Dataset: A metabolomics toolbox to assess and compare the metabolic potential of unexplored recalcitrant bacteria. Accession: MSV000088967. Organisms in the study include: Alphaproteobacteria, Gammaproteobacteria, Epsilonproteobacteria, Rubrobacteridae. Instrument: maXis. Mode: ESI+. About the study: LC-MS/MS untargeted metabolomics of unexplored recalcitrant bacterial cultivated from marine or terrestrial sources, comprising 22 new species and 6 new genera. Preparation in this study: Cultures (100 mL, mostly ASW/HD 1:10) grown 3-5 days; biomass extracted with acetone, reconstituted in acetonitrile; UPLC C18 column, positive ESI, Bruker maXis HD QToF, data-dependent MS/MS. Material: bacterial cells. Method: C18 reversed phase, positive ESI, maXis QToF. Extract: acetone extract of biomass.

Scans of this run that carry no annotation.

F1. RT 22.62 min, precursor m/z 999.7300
863.6058 / 102, 864.6086 / 51, 865.6123 / 12, 996.7029 / 25, 997.7141 / 374, 999.7302 / 1000

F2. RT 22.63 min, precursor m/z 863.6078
551.3037 / 14, 863.6053 / 1000

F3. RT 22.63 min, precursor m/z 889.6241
551.3036 / 12, 623.3240 / 8, 886.6332 / 8, 887.6323 / 21, 889.6215 / 1000

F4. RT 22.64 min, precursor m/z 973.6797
661.3771 / 10, 907.6307 / 28, 908.6362 / 14, 970.6857 / 9, 971.6900 / 45, 973.6795 / 1000

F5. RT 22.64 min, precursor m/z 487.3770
485.3826 / 25, 487.3752 / 1000

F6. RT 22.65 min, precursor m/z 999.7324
863.6064 / 65, 864.6095 / 37, 933.6470 / 16, 996.6995 / 28, 997.7147 / 495, 999.7295 / 1000

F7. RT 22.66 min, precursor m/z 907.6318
595.3284 / 13, 905.5930 / 26, 907.6326 / 1000

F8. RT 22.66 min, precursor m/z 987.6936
645.4439 / 6, 705.4386 / 9, 706.4414 / 5, 985.6244 / 6, 985.7023 / 12, 986.1159 / 5, 987.6932 / 1000

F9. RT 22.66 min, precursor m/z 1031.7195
749.4635 / 22, 750.4655 / 6, 821.4821 / 9, 859.5722 / 11, 860.5771 / 7, 1029.7290 / 13, 1031.7201 / 1000

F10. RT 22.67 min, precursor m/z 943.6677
661.4141 / 6, 733.4334 / 6, 771.5220 / 7, 941.5882 / 5, 941.6717 / 9, 942.0936 / 7, 943.6682 / 1000

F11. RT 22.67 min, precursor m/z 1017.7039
309.2795 / 17, 705.4001 / 16, 1014.7157 / 14, 1015.7167 / 68, 1017.7051 / 1000

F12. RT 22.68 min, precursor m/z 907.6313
595.3298 / 13, 907.6317 / 1000

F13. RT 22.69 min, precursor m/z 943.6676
661.4139 / 8, 733.4327 / 6, 771.5211 / 6, 943.6683 / 1000

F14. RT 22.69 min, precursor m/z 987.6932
645.4435 / 6, 705.4396 / 13, 706.4449 / 6, 777.4609 / 7, 815.5490 / 6, 985.6273 / 5, 987.6951 / 1000

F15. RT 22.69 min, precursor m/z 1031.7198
749.4653 / 25, 750.4709 / 10, 821.4893 / 8, 859.5768 / 13, 860.5787 / 6, 1029.6796 / 8, 1031.7209 / 1000

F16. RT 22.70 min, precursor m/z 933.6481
595.3266 / 21, 667.3494 / 8, 737.4267 / 5, 864.6077 / 5, 931.6365 / 6, 933.6487 / 1000

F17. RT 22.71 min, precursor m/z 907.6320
595.3286 / 15, 907.6316 / 1000

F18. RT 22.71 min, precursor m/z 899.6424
339.3259 / 28, 617.3865 / 7, 897.5777 / 6, 899.6426 / 1000

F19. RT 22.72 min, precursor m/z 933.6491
595.3281 / 13, 863.6014 / 5, 931.6396 / 5, 933.6484 / 1000

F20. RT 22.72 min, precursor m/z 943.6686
733.4318 / 5, 941.5934 / 9, 941.6766 / 6, 942.0922 / 7, 943.6683 / 1000

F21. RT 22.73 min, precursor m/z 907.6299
595.3295 / 16, 907.6318 / 1000

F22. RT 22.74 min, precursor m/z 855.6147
853.2348 / 10, 853.5692 / 10, 853.9037 / 6, 855.6146 / 1000

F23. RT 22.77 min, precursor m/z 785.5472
196.1432 / 6, 213.1101 / 6, 783.5601 / 6, 785.5483 / 1000

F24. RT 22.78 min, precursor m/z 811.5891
809.2116 / 7, 809.5400 / 12, 810.0280 / 9, 811.5897 / 1000

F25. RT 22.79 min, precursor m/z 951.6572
639.3548 / 18, 640.3612 / 6, 949.6250 / 11, 949.7136 / 10, 951.6582 / 1000

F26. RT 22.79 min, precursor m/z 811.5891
809.2066 / 12, 809.5438 / 25, 810.0280 / 15, 811.5891 / 1000

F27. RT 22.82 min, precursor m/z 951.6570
639.3549 / 18, 951.6570 / 1000

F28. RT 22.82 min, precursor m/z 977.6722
639.3527 / 19, 711.3770 / 6, 907.6276 / 10, 975.6573 / 9, 977.6764 / 1000

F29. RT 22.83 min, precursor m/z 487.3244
485.3798 / 7, 487.3235 / 1000

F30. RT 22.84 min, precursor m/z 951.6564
639.3549 / 20, 640.3595 / 6, 951.6580 / 1000
